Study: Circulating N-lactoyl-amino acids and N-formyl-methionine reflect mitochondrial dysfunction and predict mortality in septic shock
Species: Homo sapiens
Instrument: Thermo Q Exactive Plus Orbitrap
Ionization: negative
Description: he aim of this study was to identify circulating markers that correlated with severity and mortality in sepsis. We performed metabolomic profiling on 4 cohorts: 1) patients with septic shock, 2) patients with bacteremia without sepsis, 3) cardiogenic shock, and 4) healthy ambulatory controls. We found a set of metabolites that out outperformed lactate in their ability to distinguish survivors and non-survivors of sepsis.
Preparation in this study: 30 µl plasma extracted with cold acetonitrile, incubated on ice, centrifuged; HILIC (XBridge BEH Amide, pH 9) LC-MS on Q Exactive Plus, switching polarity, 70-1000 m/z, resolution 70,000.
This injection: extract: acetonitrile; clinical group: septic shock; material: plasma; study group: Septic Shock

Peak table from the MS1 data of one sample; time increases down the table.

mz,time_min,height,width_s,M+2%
554.108,4.11,3.5e5,6,-
399.130,4.11,3.4e5,6,-
272.098,4.11,2.5e5,7,-
227.032,4.11,2.3e5,6,-
441.084,4.11,2.1e5,3,-
233.067,4.11,1.8e5,9,-
333.119,4.11,1.7e5,10,-
156.067,4.11,1.5e5,6,-
181.062,4.11,1.3e5,8,-
165.069,4.11,1.1e5,8,-
403.161,4.11,7.6e4,23,-
301.166,4.11,7.4e4,10,-
277.074,4.13,1.0e6,7,-
155.002,4.13,1.0e6,60,-
196.048,4.13,8.2e5,5,-
280.084,4.13,7.8e5,7,-
147.045,4.13,6.3e5,7,-
115.021,4.13,6.0e5,12,-
182.028,4.13,4.8e5,11,-
74.024,4.13,4.6e5,6,-
269.088,4.13,3.1e5,6,-
276.077,4.13,2.9e5,7,-
571.039,4.13,1.8e5,5,-
199.038,4.13,1.8e5,8,-
114.024,4.13,1.8e5,8,-
117.034,4.13,1.8e5,8,-
283.030,4.13,1.6e5,12,-
111.045,4.13,1.3e5,7,-
146.983,4.13,1.1e5,12,-
116.935,4.13,8.5e4,22,-
133.031,4.13,6.3e4,15,-
89.052,4.15,1.2e6,7,-
200.061,4.15,1.1e6,6,-
160.040,4.15,1.0e6,7,-
204.030,4.15,9.0e5,6,-
203.071,4.15,9.0e5,6,-
328.151,4.15,8.5e5,5,-
627.375,4.15,8.3e5,7,-
207.077,4.15,7.0e5,7,-
515.271,4.15,6.8e5,6,-
